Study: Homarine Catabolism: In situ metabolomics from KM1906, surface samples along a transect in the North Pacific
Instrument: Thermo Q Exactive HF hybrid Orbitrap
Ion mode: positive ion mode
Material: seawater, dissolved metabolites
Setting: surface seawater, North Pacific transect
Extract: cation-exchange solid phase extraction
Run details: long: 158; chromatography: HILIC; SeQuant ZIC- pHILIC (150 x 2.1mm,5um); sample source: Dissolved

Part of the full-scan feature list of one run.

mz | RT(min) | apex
87.064 | 10.25 | 1.7e4
160.023 | 10.25 | 1.6e4
108.045 | 10.25 | 1.5e4
142.080 | 10.28 | 1.9e4
130.123 | 10.28 | 1.5e4
159.077 | 10.29 | 3.5e4
154.050 | 10.29 | 3.4e4
396.395 | 10.29 | 2.1e4
253.005 | 10.29 | 2.1e4
304.248 | 10.29 | 2.0e4
299.067 | 10.29 | 1.8e4
225.135 | 10.29 | 1.8e4
195.077 | 10.31 | 2.5e4
315.984 | 10.31 | 2.3e4
317.018 | 10.31 | 2.3e4
487.080 | 10.31 | 1.9e4
291.965 | 10.31 | 1.9e4
218.139 | 10.31 | 1.8e4
350.994 | 10.31 | 1.7e4
261.144 | 10.32 | 1.8e4
242.223 | 10.32 | 1.7e4
297.974 | 10.34 | 3.4e4
122.085 | 10.34 | 2.5e4
381.956 | 10.34 | 1.9e4
209.013 | 10.34 | 1.6e4
332.186 | 10.34 | 1.5e4
130.134 | 10.36 | 1.7e4
369.135 | 10.36 | 1.5e4
89.060 | 10.36 | 1.5e4
288.290 | 10.36 | 1.5e4
393.054 | 10.37 | 2.1e4
216.097 | 10.39 | 3.6e4
145.986 | 10.39 | 2.2e4
187.127 | 10.39 | 1.9e4
157.170 | 10.39 | 1.6e4
226.035 | 10.39 | 1.6e4
128.082 | 10.39 | 1.5e4
90.056 | 10.40 | 4.3e4
156.052 | 10.40 | 1.5e4
92.071 | 10.42 | 1.7e4
381.298 | 10.42 | 1.6e4
106.075 | 10.42 | 1.6e4
158.046 | 10.45 | 3.8e4
334.090 | 10.45 | 1.6e4
367.072 | 10.45 | 1.6e4
360.324 | 10.45 | 1.5e4
222.950 | 10.46 | 1.7e4
203.103 | 10.48 | 4.2e4
162.076 | 10.48 | 2.5e4
176.128 | 10.48 | 2.2e4
202.934 | 10.48 | 2.1e4
125.082 | 10.48 | 1.5e4
156.991 | 10.50 | 4.9e4
134.081 | 10.50 | 3.7e4
167.107 | 10.50 | 2.0e4
227.605 | 10.50 | 1.6e4
157.097 | 10.51 | 1.5e4
357.099 | 10.53 | 1.5e4
116.053 | 10.56 | 2.0e4
200.968 | 10.57 | 2.6e4
200.092 | 10.57 | 1.6e4
141.955 | 10.59 | 5.7e4
163.937 | 10.59 | 3.5e4
120.066 | 10.59 | 3.3e4
221.028 | 10.59 | 2.0e4
165.095 | 10.59 | 1.6e4
212.165 | 10.59 | 1.6e4
199.046 | 10.59 | 1.6e4
124.041 | 10.61 | 3.3e4
250.129 | 10.64 | 2.6e4
322.867 | 10.65 | 2.2e4
248.164 | 10.65 | 1.8e4
335.979 | 10.70 | 4.3e4
267.003 | 10.70 | 3.9e4
223.038 | 10.70 | 3.4e4
163.033 | 10.70 | 1.9e4
158.986 | 10.70 | 1.8e4
212.936 | 10.70 | 1.7e4
211.072 | 10.70 | 1.5e4
274.910 | 10.72 | 3.0e4
215.089 | 10.72 | 2.9e4
302.882 | 10.72 | 1.9e4
360.852 | 10.72 | 1.9e4
332.186 | 10.72 | 1.9e4
230.065 | 10.72 | 1.5e4
314.887 | 10.73 | 2.5e4
240.065 | 10.73 | 2.3e4
396.395 | 10.73 | 1.6e4
245.021 | 10.75 | 3.4e4
352.909 | 10.75 | 1.8e4
436.854 | 10.75 | 1.7e4
304.900 | 10.75 | 1.6e4
259.130 | 10.75 | 1.5e4
198.149 | 10.75 | 1.5e4
252.145 | 10.76 | 4.4e4
422.870 | 10.76 | 2.4e4
266.102 | 10.76 | 2.3e4
121.076 | 10.76 | 1.9e4
390.965 | 10.76 | 1.6e4
318.896 | 10.78 | 2.0e4
288.290 | 10.78 | 1.9e4
259.951 | 10.78 | 1.7e4
304.249 | 10.78 | 1.6e4
202.144 | 10.78 | 1.5e4
210.076 | 10.79 | 2.0e4
457.880 | 10.79 | 1.7e4
556.843 | 10.79 | 1.7e4
182.024 | 10.79 | 1.7e4
234.911 | 10.79 | 1.6e4
301.885 | 10.79 | 1.6e4
296.918 | 10.81 | 2.6e4
193.095 | 10.81 | 1.7e4
250.892 | 10.81 | 1.6e4
479.864 | 10.84 | 1.9e4
111.040 | 10.84 | 1.6e4
186.953 | 10.86 | 4.5e4
85.052 | 10.86 | 4.0e4
86.097 | 10.86 | 2.5e4
243.207 | 10.86 | 1.5e4
456.883 | 10.87 | 1.9e4
164.971 | 10.87 | 1.8e4
249.962 | 10.87 | 1.8e4
227.606 | 10.87 | 1.8e4
294.155 | 10.87 | 1.7e4
366.109 | 10.87 | 1.6e4
381.298 | 10.87 | 1.6e4
202.108 | 10.87 | 1.5e4
141.051 | 10.89 | 5.6e4
356.280 | 10.89 | 1.6e4
130.967 | 10.89 | 1.6e4
359.911 | 10.89 | 1.5e4
98.061 | 10.89 | 1.5e4
316.189 | 10.90 | 3.9e4
294.877 | 10.90 | 2.1e4
304.249 | 10.90 | 2.0e4
142.948 | 10.90 | 1.7e4
398.913 | 10.92 | 1.5e4
107.061 | 10.93 | 2.0e4
151.097 | 10.93 | 1.9e4
109.077 | 10.93 | 1.7e4
230.065 | 10.93 | 1.6e4
234.134 | 10.95 | 2.2e4
161.129 | 10.95 | 1.9e4
253.946 | 10.95 | 1.7e4
282.995 | 10.95 | 1.6e4
155.118 | 10.95 | 1.5e4
105.034 | 10.95 | 1.5e4
245.113 | 10.97 | 6.5e4
60.058 | 10.97 | 4.3e4
89.060 | 10.97 | 1.8e4
68.050 | 10.97 | 1.7e4
278.012 | 10.98 | 2.1e4
177.030 | 11.00 | 4.7e4
151.112 | 11.00 | 1.7e4
196.062 | 11.00 | 1.7e4
243.109 | 11.00 | 1.6e4
97.065 | 11.00 | 1.5e4
171.051 | 11.01 | 2.8e4
475.894 | 11.01 | 2.2e4
353.266 | 11.01 | 1.7e4
346.013 | 11.01 | 1.6e4
343.055 | 11.03 | 2.9e4
197.096 | 11.03 | 2.7e4
227.604 | 11.03 | 1.6e4
134.101 | 11.04 | 3.6e4
179.056 | 11.04 | 2.7e4
332.985 | 11.04 | 2.5e4
276.978 | 11.04 | 2.5e4
77.039 | 11.04 | 2.5e4
243.002 | 11.04 | 2.4e4
318.939 | 11.04 | 2.3e4
360.324 | 11.04 | 2.0e4
220.926 | 11.04 | 1.9e4
212.040 | 11.06 | 4.1e4
213.074 | 11.06 | 3.8e4
254.101 | 11.06 | 2.2e4
358.202 | 11.06 | 2.2e4
248.164 | 11.06 | 1.5e4
216.097 | 11.07 | 3.4e4
268.250 | 11.07 | 3.2e4
112.095 | 11.07 | 2.1e4
162.076 | 11.07 | 1.9e4
128.082 | 11.07 | 1.5e4
333.056 | 11.07 | 1.5e4
152.128 | 11.09 | 2.1e4
156.077 | 11.11 | 5.1e4
279.976 | 11.11 | 3.8e4
195.029 | 11.11 | 2.3e4
369.958 | 11.11 | 1.9e4
188.128 | 11.11 | 1.6e4
193.134 | 11.11 | 1.5e4
250.047 | 11.12 | 4.4e4
215.038 | 11.12 | 4.0e4
129.041 | 11.12 | 2.6e4
234.070 | 11.12 | 2.4e4
196.976 | 11.12 | 1.9e4
227.607 | 11.12 | 1.7e4
171.074 | 11.14 | 3.6e4
63.064 | 11.14 | 3.1e4
174.994 | 11.14 | 1.8e4
249.013 | 11.15 | 3.6e4
189.985 | 11.15 | 1.8e4
141.984 | 11.15 | 1.7e4
214.004 | 11.17 | 7.4e4
129.066 | 11.17 | 2.9e4
325.033 | 11.17 | 1.8e4
230.065 | 11.17 | 1.7e4
314.147 | 11.17 | 1.6e4
116.082 | 11.17 | 1.6e4
313.951 | 11.17 | 1.6e4
147.074 | 11.18 | 2.6e4
360.181 | 11.18 | 1.9e4
128.107 | 11.18 | 1.6e4
193.056 | 11.20 | 1.7e4
311.124 | 11.20 | 1.7e4
201.087 | 11.22 | 2.0e4
473.898 | 11.23 | 1.5e4
381.298 | 11.23 | 1.5e4
354.940 | 11.26 | 1.9e4
215.961 | 11.28 | 1.8e4
552.872 | 11.29 | 2.8e4
303.119 | 11.29 | 2.2e4
253.946 | 11.29 | 2.1e4
142.948 | 11.29 | 1.9e4
198.149 | 11.29 | 1.7e4
294.973 | 11.31 | 6.0e4
416.848 | 11.31 | 3.6e4
210.998 | 11.31 | 2.4e4
357.099 | 11.31 | 2.0e4
366.109 | 11.31 | 1.7e4
413.872 | 11.31 | 1.6e4
240.087 | 11.33 | 2.1e4
218.896 | 11.33 | 1.7e4
125.082 | 11.33 | 1.5e4
316.955 | 11.34 | 3.9e4
171.960 | 11.34 | 2.6e4
276.927 | 11.34 | 1.7e4
477.870 | 11.34 | 1.5e4
208.935 | 11.36 | 4.3e4
279.903 | 11.36 | 3.9e4
209.048 | 11.36 | 3.6e4
352.909 | 11.36 | 2.4e4
202.934 | 11.36 | 2.3e4
127.087 | 11.36 | 2.2e4
216.098 | 11.36 | 2.2e4
536.166 | 11.36 | 1.8e4
290.035 | 11.36 | 1.6e4
188.948 | 11.37 | 1.8e4
89.035 | 11.37 | 1.5e4
298.909 | 11.39 | 3.2e4
212.936 | 11.39 | 1.8e4
353.906 | 11.40 | 3.8e4
230.917 | 11.40 | 3.3e4
210.930 | 11.40 | 2.0e4
219.936 | 11.40 | 1.8e4
482.837 | 11.40 | 1.6e4
321.914 | 11.40 | 1.5e4
179.011 | 11.42 | 2.6e4
357.880 | 11.42 | 2.5e4
322.867 | 11.42 | 2.3e4
398.913 | 11.42 | 1.8e4
356.280 | 11.42 | 1.5e4
300.977 | 11.43 | 5.6e4
378.863 | 11.43 | 5.3e4
457.880 | 11.43 | 2.5e4
359.910 | 11.43 | 1.7e4
158.986 | 11.43 | 1.5e4
236.909 | 11.43 | 1.5e4
358.877 | 11.45 | 3.0e4
438.830 | 11.45 | 3.0e4
374.854 | 11.45 | 2.5e4
556.843 | 11.45 | 2.3e4
296.918 | 11.45 | 2.2e4
277.961 | 11.45 | 2.1e4
475.894 | 11.45 | 1.9e4
411.056 | 11.45 | 1.8e4
291.069 | 11.45 | 1.7e4
201.087 | 11.45 | 1.6e4
136.950 | 11.47 | 5.3e4
278.995 | 11.47 | 4.1e4
479.864 | 11.47 | 2.7e4
164.982 | 11.47 | 2.0e4
284.295 | 11.47 | 1.9e4
161.009 | 11.48 | 2.8e4
360.181 | 11.48 | 1.9e4
187.127 | 11.48 | 1.9e4
249.962 | 11.48 | 1.6e4
356.990 | 11.48 | 1.6e4
212.986 | 11.50 | 2.4e4
131.163 | 11.50 | 1.9e4
189.087 | 11.50 | 1.8e4
139.027 | 11.51 | 6.6e4
130.050 | 11.51 | 2.2e4
238.986 | 11.51 | 2.0e4
304.249 | 11.51 | 1.7e4
226.937 | 11.51 | 1.6e4
311.124 | 11.51 | 1.5e4
147.077 | 11.53 | 3.0e4
155.043 | 11.53 | 1.7e4
301.885 | 11.53 | 1.6e4
288.290 | 11.53 | 1.6e4
246.109 | 11.54 | 1.9e4
86.097 | 11.58 | 3.4e4
556.989 | 11.58 | 2.5e4
652.934 | 11.58 | 1.9e4
156.040 | 11.58 | 1.8e4
133.061 | 11.58 | 1.8e4
333.129 | 11.58 | 1.7e4
96.045 | 11.59 | 5.6e4
96.056 | 11.59 | 5.3e4
85.052 | 11.59 | 4.9e4
530.993 | 11.59 | 4.2e4
216.095 | 11.59 | 3.8e4
120.056 | 11.59 | 3.7e4
206.103 | 11.59 | 3.4e4
570.985 | 11.59 | 2.7e4
165.068 | 11.59 | 2.7e4
204.087 | 11.59 | 2.5e4
161.129 | 11.59 | 2.2e4
412.994 | 11.59 | 2.1e4
106.066 | 11.59 | 1.9e4
121.076 | 11.59 | 1.8e4
145.986 | 11.59 | 1.8e4
86.036 | 11.59 | 1.6e4
115.051 | 11.59 | 1.6e4
139.050 | 11.59 | 1.6e4
70.041 | 11.59 | 1.5e4
160.181 | 11.59 | 1.5e4
415.018 | 11.61 | 4.6e4
69.045 | 11.61 | 3.2e4
103.051 | 11.61 | 2.5e4
91.051 | 11.61 | 2.4e4
377.043 | 11.61 | 2.3e4
765.072 | 11.61 | 2.1e4
186.185 | 11.61 | 2.0e4
99.067 | 11.61 | 2.0e4
84.045 | 11.61 | 1.7e4
105.070 | 11.61 | 1.5e4
122.060 | 11.61 | 1.5e4
705.105 | 11.62 | 5.2e4
117.066 | 11.62 | 4.0e4
374.041 | 11.62 | 3.4e4
391.012 | 11.62 | 3.1e4
749.068 | 11.62 | 2.8e4
496.979 | 11.62 | 2.5e4
176.103 | 11.62 | 1.6e4
430.996 | 11.64 | 7.4e4
473.056 | 11.64 | 3.5e4
509.011 | 11.64 | 3.2e4
221.115 | 11.64 | 2.2e4
144.081 | 11.64 | 2.0e4
75.094 | 11.64 | 1.9e4
109.076 | 11.64 | 1.5e4
771.049 | 11.64 | 1.5e4
454.018 | 11.65 | 5.1e4
123.056 | 11.65 | 3.1e4
437.000 | 11.65 | 1.9e4
648.963 | 11.65 | 1.8e4
178.123 | 11.65 | 1.8e4
416.052 | 11.67 | 7.0e4
157.029 | 11.67 | 4.7e4
727.086 | 11.67 | 4.2e4
60.058 | 11.67 | 4.1e4
433.032 | 11.67 | 3.4e4
564.985 | 11.67 | 2.9e4
128.107 | 11.67 | 1.9e4
125.082 | 11.67 | 1.8e4
420.005 | 11.67 | 1.7e4
416.065 | 11.67 | 1.7e4
634.967 | 11.68 | 2.3e4
396.023 | 11.68 | 2.2e4
315.301 | 11.68 | 1.7e4
219.936 | 11.68 | 1.6e4
334.090 | 11.70 | 1.9e4
140.037 | 11.73 | 1.6e4
140.126 | 11.73 | 1.6e4
309.108 | 11.76 | 2.0e4
153.091 | 11.79 | 1.7e4
277.961 | 11.79 | 1.5e4
259.951 | 11.81 | 2.2e4
411.057 | 11.81 | 1.9e4
302.882 | 11.81 | 1.9e4
436.854 | 11.81 | 1.7e4
151.112 | 11.81 | 1.6e4
143.107 | 11.81 | 1.6e4
314.147 | 11.81 | 1.5e4
195.975 | 11.81 | 1.5e4
126.053 | 11.82 | 1.8e4
89.035 | 11.82 | 1.6e4
125.038 | 11.84 | 4.9e4
230.248 | 11.84 | 2.0e4
141.984 | 11.84 | 2.0e4
164.982 | 11.84 | 1.8e4
202.180 | 11.84 | 1.6e4
380.859 | 11.86 | 3.1e4
277.098 | 11.86 | 2.8e4
191.074 | 11.86 | 2.8e4
166.050 | 11.86 | 2.3e4
143.011 | 11.86 | 1.9e4
359.910 | 11.86 | 1.5e4
